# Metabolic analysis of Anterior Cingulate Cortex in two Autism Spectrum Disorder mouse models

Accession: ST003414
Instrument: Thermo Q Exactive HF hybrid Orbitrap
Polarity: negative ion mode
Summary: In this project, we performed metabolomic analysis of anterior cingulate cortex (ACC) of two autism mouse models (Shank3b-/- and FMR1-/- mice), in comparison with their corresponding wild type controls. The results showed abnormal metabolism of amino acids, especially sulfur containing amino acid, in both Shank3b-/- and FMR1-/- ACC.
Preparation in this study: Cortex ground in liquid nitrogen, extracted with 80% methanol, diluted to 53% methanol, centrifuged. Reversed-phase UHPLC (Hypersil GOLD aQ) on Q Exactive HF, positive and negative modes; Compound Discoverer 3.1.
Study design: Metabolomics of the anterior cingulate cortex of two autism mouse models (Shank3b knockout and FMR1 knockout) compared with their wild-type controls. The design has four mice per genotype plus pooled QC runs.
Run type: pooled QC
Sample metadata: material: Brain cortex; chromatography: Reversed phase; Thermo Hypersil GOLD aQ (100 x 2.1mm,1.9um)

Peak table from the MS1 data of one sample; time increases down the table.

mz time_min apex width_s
503.196 14.64 1.4e6 4
419.228 14.64 1.4e6 19
689.424 14.64 8.3e5 3
661.400 14.64 7.7e5 4
701.353 14.64 7.4e5 4
834.532 14.64 7.2e5 4
679.409 14.64 5.8e5 4
547.405 14.64 4.3e5 16
504.195 14.65 1.3e6 4
339.314 14.65 9.1e5 6
747.470 14.65 8.9e5 4
721.473 14.65 8.1e5 3
431.265 14.65 8.1e5 4
281.228 14.65 7.8e5 3
162.359 14.65 7.2e5 3
249.187 14.65 7.1e5 5
615.463 14.65 5.9e5 4
451.254 14.65 5.2e5 14
594.342 14.65 2.9e5 5
875.646 14.66 1.4e6 4
692.444 14.66 1.2e6 4
229.197 14.66 1.2e6 4
357.170 14.66 1.1e6 6
597.306 14.66 9.9e5 5
723.518 14.66 8.6e5 14
953.623 14.66 8.2e5 4
480.310 14.66 7.9e5 5
295.228 14.66 6.0e5 4
325.456 14.66 5.4e5 3
319.228 14.66 5.0e5 14
115.944 14.66 4.6e5 13
162.610 14.66 3.1e5 3
461.251 14.67 1.4e6 3
297.223 14.67 1.1e6 3
460.254 14.67 9.1e5 4
1134.814 14.67 7.5e5 3
738.397 14.67 5.7e5 5
479.212 14.68 1.1e6 9
321.182 14.68 6.4e5 3
523.219 14.69 1.3e6 8
563.418 14.69 1.3e6 3
773.534 14.69 1.0e6 17
378.219 14.69 7.8e5 19
469.225 14.69 6.9e5 6
449.220 14.69 6.8e5 7
526.295 14.70 1.2e6 11
478.214 14.70 1.0e6 9
454.214 14.70 6.9e5 2
480.212 14.70 6.4e5 6
156.359 14.71 1.2e6 5
479.299 14.71 1.2e6 4
668.444 14.71 1.0e6 3
697.472 14.71 9.1e5 6
1060.797 14.71 8.2e5 4
216.039 14.71 6.2e5 7
260.046 14.71 5.7e5 9
101.136 14.71 4.6e5 7
683.457 14.72 1.4e6 5
1110.812 14.72 1.3e6 5
232.047 14.72 1.3e6 5
724.416 14.72 1.1e6 5
479.141 14.72 1.1e6 6
455.211 14.72 1.0e6 7
305.335 14.72 1.0e6 4
174.952 14.72 1.0e6 6
566.230 14.72 9.2e5 4
481.258 14.72 9.0e5 5
466.126 14.72 8.9e5 7
306.105 14.72 8.9e5 5
233.043 14.72 8.4e5 5
499.218 14.72 8.0e5 6
302.385 14.72 7.7e5 4
231.212 14.72 6.4e5 3
521.224 14.72 6.0e5 5
151.869 14.72 5.6e5 3
153.016 14.72 5.5e5 17
401.164 14.73 1.1e6 4
285.224 14.73 1.1e6 5
723.417 14.73 9.4e5 7
690.398 14.73 7.8e5 2
365.252 14.73 7.4e5 4
176.020 14.73 5.4e5 4
179.108 14.73 3.7e5 4
570.285 14.74 1.2e6 5
423.275 14.74 1.0e6 6
481.192 14.74 1.0e6 4
1061.800 14.74 6.9e5 3
191.072 14.74 6.0e5 4
604.364 14.75 7.2e5 6
583.475 14.76 1.4e6 3
121.322 14.76 5.1e5 3
699.419 14.76 4.9e5 3
341.250 14.77 8.2e5 3
559.474 14.77 7.1e5 2
727.369 14.77 5.8e5 5
456.195 14.77 5.6e5 3
277.607 14.77 5.6e5 3
530.302 14.78 1.3e6 5
384.262 14.78 9.9e5 3
567.464 14.78 7.8e5 3
143.108 14.78 2.2e5 9
138.587 14.79 1.3e6 5
626.278 14.79 8.3e5 6
494.327 14.79 7.5e5 5
368.281 14.79 7.0e5 4
904.571 14.79 5.8e5 4
138.591 14.79 5.4e5 4
713.353 14.79 4.9e5 5
731.311 14.79 3.8e5 4
138.838 14.79 3.5e5 4
249.187 14.79 2.6e5 8
174.025 14.79 2.4e5 9
464.279 14.79 2.2e5 5
175.021 14.79 2.2e5 10
592.327 14.79 2.0e5 5
636.351 14.81 8.6e5 6
840.578 14.81 6.5e5 12
488.180 14.81 4.6e5 4
491.240 14.81 4.1e5 5
418.248 14.81 2.7e5 7
275.058 14.81 2.6e5 7
115.943 14.81 2.6e5 10
149.025 14.81 2.4e5 7
730.310 14.81 2.4e5 5
989.661 14.81 2.3e5 4
604.331 14.81 2.2e5 4
115.040 14.81 2.1e5 10
353.344 14.81 1.8e5 6
194.031 14.81 1.7e5 8
462.255 14.81 1.6e5 4
143.925 14.81 1.4e5 7
343.141 14.82 1.3e6 5
973.629 14.82 7.3e5 4
358.297 14.82 6.8e5 5
444.244 14.82 6.1e5 6
445.240 14.82 5.7e5 6
435.134 14.82 5.6e5 8
298.276 14.82 5.5e5 5
431.155 14.82 4.4e5 7
762.568 14.82 4.4e5 5
488.251 14.82 4.2e5 6
387.148 14.82 4.2e5 5
443.248 14.82 3.1e5 5
664.385 14.82 3.1e5 7
419.245 14.82 3.0e5 8
203.946 14.82 2.8e5 7
114.934 14.82 2.7e5 9
489.247 14.82 2.7e5 5
163.040 14.82 2.6e5 8
315.255 14.82 2.6e5 4
431.219 14.82 2.6e5 5
421.239 14.82 2.4e5 6
420.244 14.82 2.4e5 7
430.159 14.82 2.3e5 5
376.237 14.82 2.2e5 7
119.574 14.82 2.1e5 5
578.311 14.82 2.0e5 4
846.624 14.82 2.0e5 6
304.053 14.82 1.9e5 7
680.414 14.82 1.7e5 7
666.399 14.82 1.4e5 5
819.596 14.84 4.0e5 11
282.253 14.84 3.9e5 8
710.428 14.84 3.3e5 5
680.237 14.84 3.0e5 6
678.400 14.84 2.6e5 7
696.412 14.84 2.1e5 6
624.316 14.84 1.8e5 5
148.028 14.84 1.6e5 7
500.278 14.84 1.5e5 5
1063.529 14.84 1.5e5 7
882.588 14.84 1.5e5 6
688.406 14.84 1.3e5 5
228.206 14.84 1.3e5 5
355.322 14.85 1.0e6 6
608.358 14.85 9.1e5 7
594.343 14.85 7.0e5 8
313.221 14.85 3.4e5 4
435.273 14.85 3.1e5 7
603.450 14.85 2.8e5 6
639.225 14.85 2.4e5 5
311.260 14.85 1.9e5 7
842.588 14.85 1.3e5 7
201.958 14.85 1.3e5 4
489.279 14.87 9.7e5 5
115.923 14.87 3.3e5 7
323.260 14.87 2.5e5 5
438.270 14.87 1.9e5 5
832.572 14.87 1.7e5 6
766.453 14.87 1.7e5 6
363.240 14.87 1.3e5 5
347.244 14.89 1.1e6 12
557.338 14.89 8.3e5 5
601.364 14.89 5.0e5 6
338.271 14.89 3.7e5 4
254.250 14.89 3.6e5 4
836.544 14.89 2.0e5 9
395.088 14.89 1.7e5 5
757.333 14.89 1.4e5 5
349.224 14.90 5.2e5 15
